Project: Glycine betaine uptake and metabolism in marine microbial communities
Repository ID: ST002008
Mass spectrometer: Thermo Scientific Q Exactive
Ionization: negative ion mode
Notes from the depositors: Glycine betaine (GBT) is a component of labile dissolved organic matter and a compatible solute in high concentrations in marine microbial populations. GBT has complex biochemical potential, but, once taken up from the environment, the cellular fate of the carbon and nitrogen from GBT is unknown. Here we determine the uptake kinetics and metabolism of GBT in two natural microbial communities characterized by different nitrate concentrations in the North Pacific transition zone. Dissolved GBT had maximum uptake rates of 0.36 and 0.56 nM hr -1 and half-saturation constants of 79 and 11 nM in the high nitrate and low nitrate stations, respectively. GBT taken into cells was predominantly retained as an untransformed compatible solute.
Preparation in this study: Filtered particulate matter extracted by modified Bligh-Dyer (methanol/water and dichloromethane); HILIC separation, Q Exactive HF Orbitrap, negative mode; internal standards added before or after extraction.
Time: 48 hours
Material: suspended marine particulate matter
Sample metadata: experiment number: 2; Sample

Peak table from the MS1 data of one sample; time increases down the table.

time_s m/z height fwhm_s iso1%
175 81.0446 1.3e5 6 -
175 74.9927 1.3e5 9 -
176 60.9568 2.9e5 7 -
176 123.9010 1.2e5 17 -
177 194.9054 4.2e5 70 -
178 134.0351 2.4e5 11 -
178 438.8825 1.3e5 9 -
178 325.1846 1.1e5 7 -
178 281.2489 8.3e4 5 -
179 61.0061 2.1e5 15 -
179 162.9593 2.1e5 38 -
180 188.9389 1.8e5 26 -
180 146.9652 1.2e5 23 -
180 111.0189 1.1e5 16 -
180 96.0080 9.9e4 8 -
180 196.9100 9.8e4 17 -
181 60.8695 6.1e5 11 -
181 61.0080 1.7e5 27 -
181 115.0390 1.4e5 49 -
182 376.9670 1.3e5 21 -
182 239.1131 8.4e4 7 -
183 440.8807 1.3e5 22 -
183 87.0188 1.3e5 18 -
183 339.9045 5.3e5 77 -
183 117.0183 1.4e5 6 -
184 189.0768 8.4e4 5 -
184 97.0396 7.7e4 7 -
187 89.0232 1.2e5 20 -
189 60.9787 2.6e5 17 -
189 164.0346 2.4e5 20 -
190 61.0173 7.1e5 7 -
190 96.9589 1.5e5 19 -
190 157.0116 9.3e4 14 -
192 61.0270 3.3e5 14 -
194 61.0359 3.7e5 16 -
194 60.9737 2.0e5 10 -
194 239.1401 1.2e5 11 -
194 137.9396 9.6e4 9 -
194 167.0569 8.0e4 5 -
195 80.0106 1.8e5 27 -
